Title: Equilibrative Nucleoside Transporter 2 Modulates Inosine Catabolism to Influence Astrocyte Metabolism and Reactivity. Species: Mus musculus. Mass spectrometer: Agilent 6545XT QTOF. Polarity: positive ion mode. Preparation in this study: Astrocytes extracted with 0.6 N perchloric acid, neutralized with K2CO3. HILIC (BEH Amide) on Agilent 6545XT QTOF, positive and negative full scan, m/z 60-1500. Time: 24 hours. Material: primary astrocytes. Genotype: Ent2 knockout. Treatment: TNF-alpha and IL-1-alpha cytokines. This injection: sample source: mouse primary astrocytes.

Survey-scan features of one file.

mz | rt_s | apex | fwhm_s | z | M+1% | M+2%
116.016 | 142 | 8.2e3 | 4 | 1 | 6 | 5
300.041 | 142 | 4.8e3 | 4 | 1 | 10 | 12
133.043 | 142 | 3.9e3 | 4 | - | - | -
117.066 | 142 | 3.4e3 | 4 | 1 | 9 | -
58.065 | 142 | 2.9e3 | 32 | - | - | -
154.133 | 142 | 2.4e3 | 11 | - | - | -
185.038 | 142 | 2.2e3 | 5 | - | - | -
103.086 | 142 | 1.7e3 | 7 | - | - | -
170.027 | 142 | 1.7e3 | 4 | - | - | -
196.006 | 142 | 1.6e3 | 4 | - | - | -
262.086 | 142 | 5.1e4 | 4 | 1 | 6 | 2
244.075 | 142 | 3.6e4 | 4 | - | - | -
214.017 | 142 | 2.8e4 | 4 | 1 | 6 | 3
245.060 | 142 | 1.5e4 | 4 | - | - | -
227.048 | 142 | 9.6e3 | 4 | 1 | 9 | -
116.107 | 142 | 5.9e3 | 42 | 1 | 9 | -
147.077 | 142 | 4.4e3 | 4 | - | - | -
240.077 | 142 | 1.7e3 | 4 | - | - | -
112.051 | 143 | 9.0e3 | 7 | - | - | -
386.083 | 143 | 2.9e3 | 7 | 1 | 16 | -
303.185 | 143 | 1.7e3 | 9 | - | - | -
139.097 | 144 | 2.5e3 | 8 | - | - | -
81.045 | 144 | 1.6e3 | 9 | - | - | -
220.118 | 144 | 5.8e3 | 4 | 1 | 10 | 9
242.099 | 144 | 2.7e3 | 3 | - | - | -
282.119 | 146 | 1.9e3 | 6 | - | - | -
194.119 | 146 | 1.6e3 | 12 | - | - | -
98.975 | 146 | 1.5e3 | 29 | - | - | -
134.082 | 146 | 8.1e3 | 8 | - | - | -
128.953 | 146 | 1.8e3 | 8 | - | - | -
150.077 | 146 | 1.5e3 | 6 | - | - | -
189.033 | 147 | 3.4e3 | 3 | - | - | -
187.071 | 149 | 1.2e4 | 3 | - | - | -
122.081 | 149 | 3.6e3 | 8 | - | - | -
193.118 | 149 | 1.2e4 | 8 | - | - | -
227.187 | 149 | 3.2e3 | 9 | - | - | -
216.042 | 150 | 3.8e4 | 4 | 1 | 6 | 23
170.037 | 150 | 3.5e4 | 4 | 1 | 6 | 27
199.016 | 150 | 1.0e4 | 4 | 1 | 7 | 27
157.004 | 150 | 6.4e3 | 4 | 1 | 7 | 27
260.006 | 150 | 3.1e3 | 6 | - | - | -
135.068 | 150 | 2.9e3 | 4 | - | - | -
127.123 | 150 | 3.6e3 | 22 | 1 | 10 | -
134.060 | 150 | 1.6e3 | 4 | - | - | -
181.005 | 150 | 1.6e3 | 4 | - | - | -
153.010 | 150 | 1.6e3 | 4 | - | - | -
227.223 | 151 | 1.9e4 | 38 | 1 | 10 | -
158.165 | 151 | 1.6e4 | 18 | - | - | -
203.223 | 151 | 5.1e3 | 15 | 1 | 12 | -
77.981 | 151 | 2.2e3 | 10 | - | - | -
84.081 | 151 | 2.8e4 | 18 | 1 | 5 | -
215.223 | 151 | 2.1e4 | 14 | - | - | -
129.139 | 151 | 1.0e4 | 16 | - | - | -
89.108 | 151 | 7.8e3 | 18 | - | - | -
141.138 | 151 | 4.4e3 | 18 | - | - | -
158.118 | 151 | 3.7e3 | 9 | 1 | 16 | -
342.123 | 151 | 3.2e3 | 3 | 1 | 14 | -
115.123 | 151 | 2.5e3 | 21 | - | - | -
139.123 | 151 | 2.3e3 | 44 | - | - | -
75.001 | 152 | 6.1e4 | 10 | - | - | -
98.096 | 152 | 5.5e3 | 27 | - | - | -
204.043 | 152 | 5.2e3 | 3 | 1 | 10 | -
112.112 | 152 | 4.0e3 | 18 | 1 | 10 | -
101.017 | 152 | 3.5e3 | 3 | - | - | -
93.012 | 152 | 7.7e5 | 10 | 1 | 1 | 3
75.986 | 152 | 5.6e4 | 11 | - | - | -
92.027 | 152 | 6.5e3 | 8 | - | - | -
146.165 | 153 | 8.6e3 | 18 | - | - | -
86.060 | 153 | 2.6e3 | 5 | - | - | -
76.997 | 153 | 2.1e3 | 10 | - | - | -
85.028 | 153 | 1.5e3 | 11 | - | - | -
218.139 | 153 | 9.0e3 | 9 | 1 | 10 | -
171.076 | 153 | 3.0e3 | 3 | - | - | -
300.100 | 153 | 2.9e3 | 3 | 1 | 15 | -
336.068 | 154 | 1.5e4 | 3 | 1 | 10 | 6
330.059 | 154 | 6.1e3 | 3 | 1 | 12 | -
428.071 | 154 | 3.1e3 | 3 | 1 | 14 | -
203.048 | 154 | 2.4e3 | 7 | - | - | -
259.165 | 154 | 2.2e3 | 3 | - | - | -
358.049 | 154 | 1.7e3 | 4 | - | - | -
59.060 | 155 | 2.1e3 | 8 | - | - | -
139.050 | 155 | 5.3e3 | 3 | - | - | -
239.106 | 156 | 3.4e4 | 2 | 1 | 6 | 3
141.065 | 156 | 6.4e3 | 2 | 1 | 6 | -
261.088 | 156 | 3.9e3 | 2 | - | - | -
95.060 | 156 | 1.7e3 | 3 | - | - | -
219.043 | 156 | 1.9e3 | 3 | - | - | -
130.050 | 157 | 2.0e3 | 3 | - | - | -
75.055 | 157 | 6.7e3 | 3 | - | - | -
138.091 | 158 | 4.8e3 | 47 | - | - | -
224.128 | 158 | 4.1e3 | 46 | - | - | -
186.087 | 158 | 3.7e3 | 3 | - | - | -
99.081 | 158 | 2.7e3 | 44 | - | - | -
83.060 | 158 | 2.5e3 | 46 | - | - | -
118.087 | 159 | 7.3e5 | 10 | 1 | 4 | -
260.069 | 159 | 5.2e3 | 4 | 1 | 11 | -
144.102 | 159 | 2.0e3 | 9 | - | - | -
342.195 | 160 | 1.7e3 | 3 | - | - | -
138.066 | 160 | 1.5e3 | 13 | - | - | -
111.091 | 160 | 6.0e3 | 43 | 1 | 7 | -
156.048 | 161 | 8.2e3 | 2 | 1 | 6 | -
89.042 | 161 | 4.1e3 | 3 | - | - | -
97.076 | 161 | 2.4e3 | 46 | - | - | -
130.159 | 161 | 1.7e3 | 45 | - | - | -
204.116 | 161 | 3.8e4 | 2 | 1 | 6 | 3
187.090 | 161 | 1.1e4 | 2 | 1 | 7 | -
173.074 | 161 | 7.5e3 | 3 | 1 | 8 | -
170.129 | 161 | 6.2e3 | 2 | - | - | -
114.037 | 161 | 2.2e3 | 2 | - | - | -
251.036 | 163 | 3.1e3 | 7 | - | - | -
523.047 | 163 | 2.7e3 | 7 | 1 | 14 | 18
773.074 | 163 | 2.7e3 | 4 | 1 | 16 | 26
398.032 | 163 | 1.9e3 | 9 | - | - | -
84.045 | 163 | 4.4e3 | 4 | - | - | -
273.175 | 164 | 3.6e4 | 3 | 1 | 10 | 2
130.050 | 164 | 1.2e4 | 4 | 1 | 4 | -
211.069 | 164 | 5.2e3 | 4 | 1 | 8 | -
90.091 | 164 | 6.5e3 | 4 | - | - | -
136.075 | 164 | 3.7e3 | 8 | - | - | -
200.094 | 164 | 2.6e3 | 13 | - | - | -
125.107 | 164 | 1.7e3 | 46 | - | - | -
104.071 | 165 | 1.6e3 | 13 | - | - | -
165.054 | 166 | 2.2e3 | 8 | 1 | 20 | -
103.086 | 166 | 1.9e3 | 7 | - | - | -
74.096 | 166 | 1.9e4 | 2 | 1 | 4 | -
182.081 | 166 | 1.9e3 | 8 | - | - | -
92.027 | 167 | 4.8e3 | 2 | - | - | -
138.055 | 168 | 9.5e3 | 6 | - | - | -
129.102 | 168 | 3.0e3 | 5 | - | - | -
99.092 | 168 | 3.2e3 | 3 | - | - | -
276.138 | 168 | 2.3e3 | 6 | - | - | -
185.960 | 168 | 1.5e3 | 22 | - | - | -
72.081 | 169 | 8.1e3 | 11 | 1 | 11 | -
262.164 | 169 | 5.1e3 | 7 | - | - | -
159.168 | 169 | 1.5e3 | 12 | - | - | -
215.223 | 169 | 1.6e4 | 7 | 1 | 10 | -
229.155 | 169 | 2.6e3 | 5 | 1 | 16 | -
146.165 | 170 | 8.8e3 | 6 | 1 | 8 | -
129.139 | 170 | 8.0e3 | 6 | 1 | 7 | -
203.223 | 170 | 3.4e3 | 5 | 1 | 14 | -
112.112 | 170 | 3.2e3 | 6 | 1 | 12 | -
241.154 | 170 | 2.0e3 | 2 | 1 | 21 | -
170.129 | 170 | 5.3e3 | 1 | - | - | -
59.060 | 170 | 2.7e3 | 2 | - | - | -
88.076 | 172 | 3.9e3 | 4 | - | - | -
104.108 | 172 | 7.2e6 | 4 | 1 | 5 | -
60.081 | 172 | 7.1e3 | 4 | - | - | -
147.118 | 174 | 2.9e3 | 7 | - | - | -
148.114 | 174 | 1.5e4 | 7 | - | - | -
138.055 | 175 | 2.0e3 | 4 | - | - | -
136.075 | 176 | 1.6e3 | 5 | - | - | -
227.187 | 177 | 2.4e3 | 9 | - | - | -
118.086 | 178 | 6.2e3 | 21 | - | - | -
169.985 | 178 | 5.4e3 | 22 | - | - | -
141.065 | 179 | 1.6e3 | 4 | - | - | -
239.106 | 180 | 5.2e3 | 4 | 1 | 9 | -
261.088 | 181 | 2.4e3 | 4 | - | - | -
120.102 | 181 | 2.3e3 | 10 | - | - | -
277.062 | 181 | 1.6e3 | 3 | - | - | -
148.004 | 182 | 7.9e3 | 8 | - | - | -
126.022 | 183 | 1.1e5 | 5 | 1 | 2 | 2
251.036 | 183 | 6.6e3 | 4 | 1 | 6 | 9
773.075 | 183 | 5.1e3 | 3 | 1 | 13 | 23
523.047 | 183 | 3.5e3 | 5 | 1 | 12 | 17
108.012 | 183 | 3.4e3 | 5 | - | - | -
501.065 | 183 | 2.5e3 | 3 | - | - | -
398.031 | 183 | 1.9e3 | 5 | - | - | -
59.060 | 183 | 1.8e3 | 17 | - | - | -
114.092 | 185 | 4.0e3 | 6 | - | - | -
157.134 | 186 | 6.4e3 | 5 | 1 | 9 | -
92.050 | 186 | 1.8e3 | 7 | - | - | -
200.175 | 186 | 1.2e4 | 5 | 1 | 12 | 6
94.065 | 186 | 4.0e3 | 9 | - | - | -
138.091 | 186 | 3.7e3 | 22 | - | - | -
143.117 | 186 | 2.7e3 | 5 | - | - | -
137.071 | 187 | 1.1e5 | 7 | 1 | 5 | 1
82.998 | 187 | 2.0e3 | 11 | - | - | -
70.065 | 188 | 5.6e3 | 10 | 1 | 7 | -
124.025 | 188 | 1.7e3 | 12 | - | - | -
116.071 | 189 | 9.0e4 | 8 | - | - | -
72.081 | 189 | 1.3e4 | 22 | - | - | -
228.226 | 190 | 2.5e3 | 22 | - | - | -
98.975 | 190 | 7.1e3 | 11 | - | - | -
117.074 | 190 | 3.7e3 | 9 | - | - | -
85.085 | 190 | 2.3e3 | 22 | - | - | -
158.092 | 190 | 2.3e3 | 8 | - | - | -
130.142 | 190 | 2.1e3 | 13 | - | - | -
83.060 | 190 | 2.0e3 | 21 | - | - | -
130.050 | 191 | 7.7e3 | 4 | 1 | 6 | -
128.953 | 191 | 2.6e3 | 8 | - | - | -
99.081 | 191 | 1.9e3 | 11 | - | - | -
98.096 | 192 | 8.8e3 | 21 | - | - | -
84.045 | 192 | 2.9e3 | 5 | - | - | -
211.069 | 192 | 2.2e3 | 4 | - | - | -
111.091 | 192 | 3.3e3 | 22 | - | - | -
159.168 | 192 | 2.3e3 | 14 | - | - | -
147.169 | 192 | 2.2e3 | 13 | - | - | -
194.102 | 192 | 1.7e3 | 7 | - | - | -
89.108 | 193 | 1.3e4 | 21 | - | - | -
290.128 | 193 | 7.6e3 | 8 | 1 | 11 | 6
